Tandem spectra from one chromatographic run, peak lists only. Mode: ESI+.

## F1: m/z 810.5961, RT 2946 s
m/z 184.0124, 968 | 185.0138, 34 | 625.5422, 63 | 627.5593, 186 | 750.5214, 77 | 751.5464, 999 | 752.6001, 33

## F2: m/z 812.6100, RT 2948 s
m/z 184.0256, 999 | 184.9745, 78 | 627.5743, 708 | 628.5643, 56 | 752.5747, 246 | 753.5773, 158 | 794.7370, 59

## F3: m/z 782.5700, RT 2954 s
m/z 184.0137, 723 | 389.2876, 33 | 393.2825, 57 | 394.2878, 81 | 395.2831, 51 | 599.5417, 161 | 627.5577, 176 | 641.5853, 599 | 722.5561, 44 | 723.5222, 999

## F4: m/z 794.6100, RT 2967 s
m/z 184.0149, 999 | 526.3432, 52 | 653.5801, 885 | 654.2155, 34 | 735.5685, 265

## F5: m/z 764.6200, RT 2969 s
m/z 184.0216, 999 | 185.0058, 291 | 186.0144, 130 | 378.2653, 130 | 387.3669, 58 | 623.5416, 173 | 746.5392, 36

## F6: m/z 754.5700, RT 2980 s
m/z 361.2789, 74 | 362.2896, 136 | 363.2725, 88 | 390.2905, 43 | 392.3156, 304 | 393.3141, 497 | 394.3197, 300 | 418.3288, 47 | 613.5937, 999 | 614.2020, 32 | 736.6108, 152

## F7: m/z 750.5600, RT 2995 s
m/z 184.0429, 58 | 266.3361, 31 | 359.2673, 131 | 361.2684, 179 | 364.2702, 999 | 365.2291, 68 | 366.2811, 31 | 387.2983, 482 | 390.2863, 736 | 392.3104, 428 | 609.5607, 149 | 707.5540, 225 | 732.5807, 301

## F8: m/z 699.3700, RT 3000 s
m/z 305.3371, 79 | 306.3663, 45 | 307.3285, 52 | 323.2943, 653 | 324.3094, 247 | 325.2852, 284 | 339.9649, 88 | 341.0156, 35 | 342.0247, 130 | 643.6068, 36 | 681.2897, 119 | 682.3422, 999

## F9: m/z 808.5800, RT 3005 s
m/z 184.0562, 999 | 625.5742, 111 | 628.7668, 37 | 639.6226, 63 | 653.6626, 47 | 667.6302, 144 | 748.5913, 33 | 749.5571, 635 | 750.5689, 52

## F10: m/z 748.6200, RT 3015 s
m/z 184.0090, 999 | 184.9888, 241 | 185.9989, 81 | 364.2401, 230 | 385.2609, 86 | 606.5817, 42 | 607.5791, 313 | 730.5065, 52

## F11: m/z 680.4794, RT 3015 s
m/z 184.0374, 97 | 185.0750, 60 | 311.2536, 999 | 323.3332, 46 | 369.4246, 161 | 370.3748, 103 | 537.4822, 106 | 538.5612, 32 | 539.5210, 31 | 568.3810, 127 | 605.8286, 49 | 623.6314, 119 | 624.4118, 810 | 644.6758, 32 | 645.5196, 37 | 661.8041, 46 | 662.5676, 456 | 663.5411, 223

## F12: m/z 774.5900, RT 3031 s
m/z 184.0162, 999 | 184.9833, 104 | 385.2831, 50 | 390.2620, 129 | 631.6240, 43 | 632.6123, 60 | 633.6111, 593 | 731.5354, 194

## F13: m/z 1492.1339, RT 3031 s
m/z 605.5871, 179 | 704.5874, 60 | 706.6472, 54 | 720.6237, 81 | 732.6250, 575 | 734.7100, 131 | 744.7191, 51 | 745.7529, 51 | 746.6068, 999 | 747.6830, 88 | 760.5808, 830 | 761.4210, 52 | 762.7689, 65 | 772.6903, 128 | 774.6212, 86 | 786.7335, 110 | 788.6331, 49 | 789.7544, 43 | 929.6010, 50 | 943.6747, 54 | 971.8448, 40 | 1433.2384, 56

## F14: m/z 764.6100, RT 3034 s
m/z 184.0156, 999 | 185.0091, 310 | 186.0109, 130 | 378.2437, 139 | 387.3938, 62 | 404.2173, 32 | 579.6251, 34 | 623.6384, 249 | 746.5630, 40

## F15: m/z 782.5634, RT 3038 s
m/z 184.0579, 592 | 599.5515, 164 | 627.6094, 115 | 640.6315, 45 | 641.6406, 454 | 722.7789, 31 | 723.5624, 999

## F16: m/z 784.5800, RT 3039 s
m/z 184.0520, 999 | 185.0376, 38 | 600.5507, 31 | 601.5902, 53 | 629.6143, 73 | 643.6138, 362 | 724.5720, 223 | 725.5703, 333 | 741.5501, 43

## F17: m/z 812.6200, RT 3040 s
m/z 184.0276, 999 | 185.0233, 83 | 627.5779, 798 | 628.5740, 65 | 752.5682, 290 | 753.5807, 176 | 793.7039, 38 | 794.7301, 88

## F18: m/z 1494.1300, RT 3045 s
m/z 605.6821, 44 | 606.6562, 50 | 706.5968, 223 | 720.6816, 65 | 732.6975, 156 | 733.6821, 105 | 734.6172, 893 | 746.7351, 165 | 747.7462, 229 | 748.7207, 280 | 760.6588, 999 | 761.7355, 174 | 762.6320, 183 | 774.7014, 220 | 776.6227, 48 | 788.0795, 39 | 788.7033, 285 | 789.6855, 47 | 917.6569, 70 | 943.6637, 119 | 972.7590, 45 | 1435.2806, 123

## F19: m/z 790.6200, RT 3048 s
m/z 183.9911, 999 | 185.0065, 241 | 186.0078, 68 | 406.2551, 45 | 605.5682, 315 | 649.5349, 91

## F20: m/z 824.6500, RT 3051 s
m/z 184.0300, 999 | 185.0289, 109 | 639.7006, 33 | 681.6376, 49 | 682.6503, 88 | 683.6460, 701 | 765.6472, 39

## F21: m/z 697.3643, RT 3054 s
m/z 305.3124, 162 | 323.3147, 999 | 340.1074, 207 | 680.2839, 752

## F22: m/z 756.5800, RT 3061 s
m/z 95.0854, 51 | 146.9815, 66 | 184.0730, 999 | 294.3148, 41 | 295.3188, 45 | 363.2888, 233 | 364.2917, 401 | 365.2950, 240 | 392.2932, 59 | 393.2949, 90 | 394.2979, 49

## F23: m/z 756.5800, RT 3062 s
m/z 184.0427, 118 | 363.2774, 185 | 364.3013, 379 | 365.2931, 297 | 366.2762, 57 | 392.3107, 670 | 393.3058, 999 | 394.2972, 580 | 615.6168, 285 | 697.5421, 210 | 738.6345, 320

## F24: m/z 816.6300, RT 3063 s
m/z 184.0217, 999 | 185.0189, 227 | 186.0218, 69 | 432.3098, 40 | 605.6017, 52 | 631.6227, 635 | 675.6086, 51 | 757.5736, 225 | 773.5681, 51 | 798.7054, 39

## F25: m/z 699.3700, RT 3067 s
m/z 280.2233, 78 | 294.3195, 33 | 295.2850, 32 | 305.3529, 101 | 306.3185, 49 | 323.3095, 554 | 324.3267, 256 | 325.3990, 253 | 340.0733, 112 | 341.0510, 70 | 342.0085, 116 | 643.5428, 98 | 680.6551, 58 | 682.2288, 999

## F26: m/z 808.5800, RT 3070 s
m/z 184.0196, 999 | 184.8947, 44 | 391.3036, 39 | 625.5725, 139 | 628.6585, 208 | 639.6904, 50 | 646.6533, 91 | 667.6194, 136 | 749.5474, 687 | 750.6395, 45 | 790.6866, 75

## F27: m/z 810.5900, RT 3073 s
m/z 184.0032, 903 | 625.5452, 99 | 627.5553, 182 | 655.6085, 33 | 669.6447, 39 | 750.5715, 135 | 751.5556, 999

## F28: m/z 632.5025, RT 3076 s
m/z 265.2290, 140 | 266.2131, 62 | 275.2722, 60 | 291.2913, 71 | 293.2414, 167 | 321.2395, 50 | 341.2883, 153 | 342.2865, 108 | 347.2962, 115 | 349.3522, 64 | 391.1568, 56 | 447.1864, 313 | 503.2151, 999 | 503.8665, 56 | 557.6166, 67 | 558.7297, 124 | 559.4427, 310 | 577.4171, 298 | 597.3143, 77 | 613.5793, 103 | 614.7635, 337 | 615.5042, 464

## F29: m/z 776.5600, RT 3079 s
m/z 184.0069, 234 | 385.2569, 355 | 387.2689, 57 | 390.2736, 139 | 392.2831, 999 | 577.5538, 37 | 591.5659, 124 | 635.5783, 85 | 733.5385, 147 | 758.5739, 162

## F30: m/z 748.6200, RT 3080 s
m/z 184.0406, 999 | 185.0347, 236 | 186.0268, 80 | 364.2703, 394 | 385.2891, 147 | 605.5952, 74 | 606.6392, 122 | 607.5989, 920 | 730.5585, 73

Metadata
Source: Homo sapiens
Acquired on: LTQ Orbitrap Velos
Preparation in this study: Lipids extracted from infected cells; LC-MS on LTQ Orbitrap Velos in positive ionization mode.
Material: cells
Dose: MOI 5
Strain: 2B4
Method: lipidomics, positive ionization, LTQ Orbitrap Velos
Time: 36 h post-infection
Treatment: icSARS-CoV delta ORF6 mutant infection
Dataset: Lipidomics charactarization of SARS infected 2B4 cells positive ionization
